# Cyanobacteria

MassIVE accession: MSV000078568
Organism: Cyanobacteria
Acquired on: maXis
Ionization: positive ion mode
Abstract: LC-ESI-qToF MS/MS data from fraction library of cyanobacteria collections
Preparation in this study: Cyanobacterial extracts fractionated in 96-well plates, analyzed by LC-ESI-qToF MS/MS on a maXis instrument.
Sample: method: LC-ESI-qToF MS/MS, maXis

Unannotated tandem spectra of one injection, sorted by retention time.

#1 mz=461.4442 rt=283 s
strong (>30%): 429.224 430.221 459.234
medium (5-30%): 121.106 157.099 217.120 247.132 287.114 316.198 342.178 343.194 344.190 369.199 373.201 374.193 399.214 400.227 443.244

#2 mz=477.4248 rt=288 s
strong (>30%): 144.085 203.041 221.054 233.107 273.116 320.094 329.146 348.119 359.162 375.174 399.213 400.220 415.123 431.198 445.190 447.208 468.665 475.209

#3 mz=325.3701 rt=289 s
strong (>30%): 107.054 125.098 137.129 171.105 193.161 222.112 222.895 245.112 245.144 264.034 267.215 270.102 270.731 287.159 287.271 316.157 320.058 323.255

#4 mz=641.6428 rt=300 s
strong (>30%): 207.098 333.204
medium (5-30%): 133.057 173.093 206.128 209.111 246.158 247.129 287.160 288.159 315.190 316.202 332.161 334.209 336.255 349.164
weak (<5%): 195.093 335.210

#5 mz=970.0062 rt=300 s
strong (>30%): 331.158 349.165
medium (5-30%): 211.063 229.072 241.073 251.090 269.101 273.114 291.130 321.135 337.182 350.173 367.175 435.207 503.273 543.296 583.325 584.336

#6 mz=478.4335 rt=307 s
strong (>30%): 475.303 476.215
medium (5-30%): 137.062 148.081 151.033 228.097 229.961 237.165 297.186 297.213 335.282 339.261 370.141 409.293 436.316 461.280 475.196 475.237

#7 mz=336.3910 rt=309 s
strong (>30%): 165.112 179.964 206.122 207.098 208.103 248.131 258.280 288.159 318.245 322.218 334.231
medium (5-30%): 143.111 171.095 173.097 216.841 224.159 253.098 294.171

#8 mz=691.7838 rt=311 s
strong (>30%): 357.236
medium (5-30%): 151.077 213.097 241.097 267.107 288.921 305.179 336.250 355.177 357.092 357.336 358.245 361.231 362.239 401.176 455.140 556.178 664.439

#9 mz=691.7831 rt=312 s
strong (>30%): 357.237 358.242
medium (5-30%): 91.989 134.105 149.100 229.110 233.176 331.158 336.251 357.145 357.208 359.223 361.228 363.027 376.252 513.279 596.747 650.043

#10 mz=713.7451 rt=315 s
strong (>30%): 126.103 226.957 347.221 377.163 379.187 395.206 399.216 402.300 403.785 405.262 431.011 446.154 565.237 567.315 573.327 605.928 616.500 711.375

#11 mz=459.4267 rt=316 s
strong (>30%): 399.212
medium (5-30%): 135.059 143.147 181.104 207.105 228.738 245.053 252.972 324.928 339.190 340.192 370.973 385.238 400.215 401.271 413.167 425.140 440.236

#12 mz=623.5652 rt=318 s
strong (>30%): 174.180 203.066 206.927 213.072 250.097 287.147 288.925 315.203 355.129 457.735 459.175 479.090 523.825 552.250 553.297 568.021 569.269 620.431

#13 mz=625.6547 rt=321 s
strong (>30%): 293.206 357.206 357.237 623.303
medium (5-30%): 160.071 198.056 208.185 235.736 272.974 288.914 303.177 339.188 352.228 356.108 358.203 358.240 476.163 558.919

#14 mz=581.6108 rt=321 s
strong (>30%): 309.178 310.180 327.182
medium (5-30%): 201.055 234.117 283.197 293.217 308.194 309.099 321.012 355.215 373.160 392.252 416.299 422.141 459.192 505.977 558.740

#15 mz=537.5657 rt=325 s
strong (>30%): 207.211 235.204 253.214
medium (5-30%): 125.135 131.087 140.076 155.142 217.197 220.082 225.216 263.964 271.062 271.219 294.209 329.211 377.177 403.705 479.736

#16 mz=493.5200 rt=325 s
strong (>30%): 135.045 142.940 163.071 171.069 173.131 220.929 240.070 263.175 288.909 293.152 309.182 319.912 342.922 365.136 393.910 443.275 454.515 462.700

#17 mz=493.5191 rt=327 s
strong (>30%): 142.056 155.070 171.067 172.047 221.102 235.114 293.204 295.994 308.202 356.906 387.081 389.979 409.222 418.687 433.229 445.153 450.465 491.214

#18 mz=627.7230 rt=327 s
strong (>30%): 293.210 357.236 358.242 625.393
medium (5-30%): 122.114 150.062 159.070 191.066 231.094 232.091 243.130 297.187 326.218 329.208 356.908 442.899 596.260 597.115

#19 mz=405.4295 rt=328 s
strong (>30%): 199.094 200.092 293.206 294.205 314.120 347.388 348.223
medium (5-30%): 134.983 152.072 165.059 195.937 196.238 222.251 270.967 293.125 317.121 347.232 403.150

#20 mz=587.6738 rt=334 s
strong (>30%): 317.205
medium (5-30%): 226.954 232.925 246.920 274.071 275.172 286.206 293.206 318.211 319.219 335.226
weak (<5%): 225.231 295.203 361.222 371.188 479.326 516.573 543.132

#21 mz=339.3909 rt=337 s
strong (>30%): 141.084 167.867 207.206 210.128 235.126 237.145 254.269 263.121 283.084 293.146 299.014 301.870 319.226 319.293 320.223 337.125 337.150 337.238

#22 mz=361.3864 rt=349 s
strong (>30%): 293.213 359.215
medium (5-30%): 149.019 158.964 164.010 172.885 174.093 230.082 233.114 273.161 278.101 287.119 299.191 304.197 324.154 332.134 333.176 346.261

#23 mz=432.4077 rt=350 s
strong (>30%): 155.098 205.182 207.139 211.973 215.151 226.952 264.129 265.103 275.136 317.203 318.216 340.914 349.133 364.027 371.181 385.180 399.211 429.319

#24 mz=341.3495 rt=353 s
strong (>30%): 339.190 339.243
medium (5-30%): 105.068 156.136 213.003 228.077 269.061 269.976 275.318 284.124 294.091 309.052 313.038 326.225 335.044 337.063 338.204 339.152

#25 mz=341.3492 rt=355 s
strong (>30%): 339.187 339.250
medium (5-30%): 136.113 141.067 171.114 177.089 177.134 205.051 223.149 262.937 270.090 286.086 289.204 303.192 304.059 318.046 321.249 323.142

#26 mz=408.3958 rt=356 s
strong (>30%): 183.055 371.176 378.219 379.227 406.258
medium (5-30%): 147.076 184.059 268.066 300.193 308.157 311.685 323.679 339.189 352.014 357.061 366.690 380.210 405.259

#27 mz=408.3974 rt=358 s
strong (>30%): 183.060 200.082 252.994 314.152 374.725 378.223 406.259
medium (5-30%): 177.129 181.044 185.043 199.143 248.107 309.143 339.194 365.145 386.088 389.301 406.160

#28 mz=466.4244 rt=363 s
strong (>30%): 390.257
medium (5-30%): 100.071 135.048 166.081 198.013 213.971 228.029 241.164 242.016 270.048 297.054 332.121 385.236 391.262 411.710 424.039 463.281 463.773

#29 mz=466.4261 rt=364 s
strong (>30%): 390.259
medium (5-30%): 102.067 166.080 391.262 392.272 464.231
weak (<5%): 135.110 277.959 371.760 437.268 439.214 447.038

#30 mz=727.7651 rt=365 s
strong (>30%): 390.259
medium (5-30%): 196.872 208.890 220.934 226.952 237.160 248.082 359.260 361.234 381.207 387.747 390.943 391.260 392.246 450.275 661.304 712.986 724.503

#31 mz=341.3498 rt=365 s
strong (>30%): 133.110 135.115 149.130 159.078 173.132 195.191 212.158 213.084 246.155 256.033 259.163 274.150 279.254 307.201 325.212 339.194 339.250 339.285

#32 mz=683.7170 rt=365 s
strong (>30%): 107.976 135.073 165.082 166.078 176.058 233.196 303.175 342.890 381.193 390.259 390.345 391.265 501.397 568.687 573.037 621.839 640.379 669.403

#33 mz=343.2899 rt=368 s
strong (>30%): 341.208
medium (5-30%): 105.065 129.087 141.059 165.044 169.103 169.186 183.092 189.121 195.142 236.160 251.173 258.161 278.896 289.196 293.205 301.145 341.261

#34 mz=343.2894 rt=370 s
strong (>30%): 183.111 325.220 341.208
medium (5-30%): 132.086 136.077 141.960 165.167 171.114 173.137 179.084 207.115 226.156 243.068 247.168 295.126 298.166 301.160 341.265

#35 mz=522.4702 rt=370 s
strong (>30%): 142.077 181.084 202.162 238.115 244.025 250.099 260.026 296.262 340.195 348.908 419.255 428.921 436.874 455.256 485.978 491.159 515.392 520.231

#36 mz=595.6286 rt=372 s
strong (>30%): 105.064 126.064 148.123 171.059 273.107 349.120 385.084 390.247 391.258 437.198 471.220 496.859 497.231 504.285 508.258 509.273 555.001 562.847

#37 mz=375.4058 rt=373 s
strong (>30%): 105.072 123.116 157.102 158.983 169.105 189.022 213.153 263.114 264.219 269.198 301.134 309.065 325.033 334.045 338.196 341.193 352.125 373.203

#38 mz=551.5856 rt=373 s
strong (>30%): 156.081 159.121 199.089 205.034 208.945 227.960 243.119 245.138 299.152 306.169 347.922 398.163 420.309 443.200 480.276 500.229 503.247 505.763

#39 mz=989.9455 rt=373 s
strong (>30%): 506.263 508.260
medium (5-30%): 507.267 509.264

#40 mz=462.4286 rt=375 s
strong (>30%): 125.129 150.999 166.101 186.081 189.057 198.945 238.208 293.803 303.850 361.181 372.753 379.138 385.183 399.207 400.257 417.315 444.356 458.293

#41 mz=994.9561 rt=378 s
strong (>30%): 506.263 507.267 508.262 509.264
medium (5-30%): 510.265

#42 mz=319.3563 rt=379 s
strong (>30%): 317.207
medium (5-30%): 219.136 262.121 271.122 303.226
weak (<5%): 201.114 244.127 247.103 263.139 316.250

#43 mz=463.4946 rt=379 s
strong (>30%): 111.037 134.094 171.058 215.090 218.083 219.094 220.945 242.973 244.968 253.109 253.999 259.198 378.188 380.206 398.684 417.312 457.831 460.820

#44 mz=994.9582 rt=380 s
strong (>30%): 506.265 507.267 508.263 509.266
medium (5-30%): 510.266

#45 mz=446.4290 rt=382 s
strong (>30%): 133.064 139.136 241.045 259.060 287.338 303.088 319.222 320.150 320.293 332.221 355.156 376.262 398.258 400.919 407.263 411.260 438.841 444.185

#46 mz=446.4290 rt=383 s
strong (>30%): 375.257 444.741

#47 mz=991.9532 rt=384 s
strong (>30%): 506.260 507.265 508.260
medium (5-30%): 504.248 509.264

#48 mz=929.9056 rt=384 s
strong (>30%): 446.240 506.261 508.259
medium (5-30%): 447.244 448.238 448.303 449.244 504.259 507.265 509.261
weak (<5%): 192.100 241.104 447.293 672.887

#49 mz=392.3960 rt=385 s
strong (>30%): 390.262
medium (5-30%): 96.087 149.021 156.148 161.125 166.086 169.040 215.055 215.078 262.147 268.158 287.687 295.162 331.247 334.686 349.673 355.221 360.166

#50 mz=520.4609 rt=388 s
strong (>30%): 149.042 173.134 197.022 201.039 220.177 257.014 272.101 296.316 354.074 385.899 388.247 424.243 434.218 460.225 461.225 481.359 497.736 518.224

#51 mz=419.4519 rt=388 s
strong (>30%): 91.053 103.012 142.055 157.042 173.042 173.134 178.091 193.153 213.910 218.027 235.102 242.928 290.874 344.232 354.242 357.143 363.166 394.207

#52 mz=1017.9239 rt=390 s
strong (>30%): 520.244 522.242
medium (5-30%): 521.246 523.244

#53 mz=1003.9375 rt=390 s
strong (>30%): 504.249 506.262 507.265 508.262 520.242
medium (5-30%): 505.249 509.262 521.246 522.241 523.241

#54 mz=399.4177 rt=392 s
strong (>30%): 100.080 156.135 217.964 262.948 267.179 270.104 271.149 301.019 319.227 331.165 331.222 334.141 336.878 340.221 341.218 382.173 383.306 388.226

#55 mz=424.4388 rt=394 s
strong (>30%): 392.234 393.238
medium (5-30%): 132.078 151.116 168.056 169.040 170.052 171.037 186.064 188.063 189.163 201.159 365.283 367.110 383.282 394.229 395.225 421.278

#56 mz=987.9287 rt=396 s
strong (>30%): 504.248 505.250 506.247
medium (5-30%): 507.250

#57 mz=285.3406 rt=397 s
strong (>30%): 105.066 121.102 133.098 137.129 145.098 151.116 159.112 173.129 187.122 191.141 225.163 265.151 267.213 268.213
medium (5-30%): 131.091 141.164 157.104 271.113

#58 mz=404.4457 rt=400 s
strong (>30%): 232.145 368.232 370.229
medium (5-30%): 122.012 139.110 171.087 180.095 215.116 216.121 217.115 218.123 233.147 295.167 344.220 369.233 371.230 389.232 402.246

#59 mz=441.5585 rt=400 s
strong (>30%): 109.108 175.148 177.176 186.039 203.174 209.091 215.177 247.212 264.047 283.017 284.210 288.917 316.178 323.194 331.222 369.323 375.240 408.231

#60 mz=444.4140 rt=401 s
strong (>30%): 131.053 139.987 175.159 200.875 212.068 315.176 323.184 347.211 375.241 388.777 405.358 407.238 408.248 409.240 410.226 441.370 442.246 442.369

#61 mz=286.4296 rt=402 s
strong (>30%): 117.065 131.085 163.147 165.128 172.119 177.008 185.000 191.148 196.118 203.041 211.055 211.147 214.171 267.220 269.103 269.299 284.240 284.287

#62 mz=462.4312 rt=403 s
strong (>30%): 146.066 337.154 460.236
medium (5-30%): 68.991 147.064 203.035 206.904 238.789 260.197 263.142 338.156 339.159 372.249 388.199 392.899 411.748 434.242 457.296

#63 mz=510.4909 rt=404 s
strong (>30%): 507.261 508.268
medium (5-30%): 112.117 151.043 151.070 166.080 180.072 192.104 193.103 265.193 303.191 315.217 397.253 399.266 420.789 428.308 433.190 507.398

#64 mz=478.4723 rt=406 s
strong (>30%): 450.238
medium (5-30%): 131.045 162.036 165.098 167.026 244.073 340.123 346.242 347.226 353.132 354.236 390.223 399.247 426.083 442.294 443.291 444.305 458.885

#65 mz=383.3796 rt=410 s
strong (>30%): 323.197
medium (5-30%): 107.089 138.018 144.958 156.051 177.123 191.062 200.086 249.113 265.216 273.073 305.184 324.200 326.231 335.854 341.210 364.281 365.284

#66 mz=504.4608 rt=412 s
strong (>30%): 215.064 246.109 451.277 452.272 453.275 483.307 484.301 485.302 502.310
medium (5-30%): 131.086 177.092 213.065 244.111 331.222 433.259 444.238 470.281 486.295

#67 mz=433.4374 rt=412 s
strong (>30%): 155.033 160.109 166.042 199.066 209.137 218.112 226.951 262.044 265.191 289.109 311.164 321.126 349.167 354.208 387.233 397.219 397.695 416.353

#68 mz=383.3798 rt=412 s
strong (>30%): 323.199
medium (5-30%): 119.877 160.079 221.149 230.071 255.169 282.910 315.165 321.213 324.198 325.198 332.360 340.131 341.208 361.167 364.284 365.156 380.252

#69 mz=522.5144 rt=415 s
strong (>30%): 520.242
medium (5-30%): 414.300 442.291 450.275 486.315 487.322

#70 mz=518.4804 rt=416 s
strong (>30%): 164.100 192.102 406.207 414.296 442.292 444.225 450.273 486.323
medium (5-30%): 133.107 181.016 195.099 208.993 291.091 402.921 418.213 448.262 463.860 487.023

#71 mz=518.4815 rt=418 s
strong (>30%): 73.880 134.080 164.105 192.100 215.057 215.177 232.015 259.172 379.019 382.246 410.748 414.288 442.287 444.226 446.223 486.315 493.143 516.398

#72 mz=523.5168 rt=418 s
strong (>30%): 442.289 450.274 486.319 520.260 521.257
medium (5-30%): 154.143 162.096 164.102 279.320 389.294 392.304 410.881 414.296 443.292 444.295 451.277 452.273 489.438

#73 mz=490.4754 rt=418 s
strong (>30%): 135.001 135.080 145.062 158.091 159.061 182.062 189.115 194.131 224.035 225.751 288.923 295.135 309.198 321.687 357.199 427.260 432.090 488.274

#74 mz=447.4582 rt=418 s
strong (>30%): 182.080 184.062 262.169 272.180 306.040 309.185 324.204 335.139 340.208 349.115 361.908 383.161 401.230 415.160 435.779 444.260 444.364 445.524
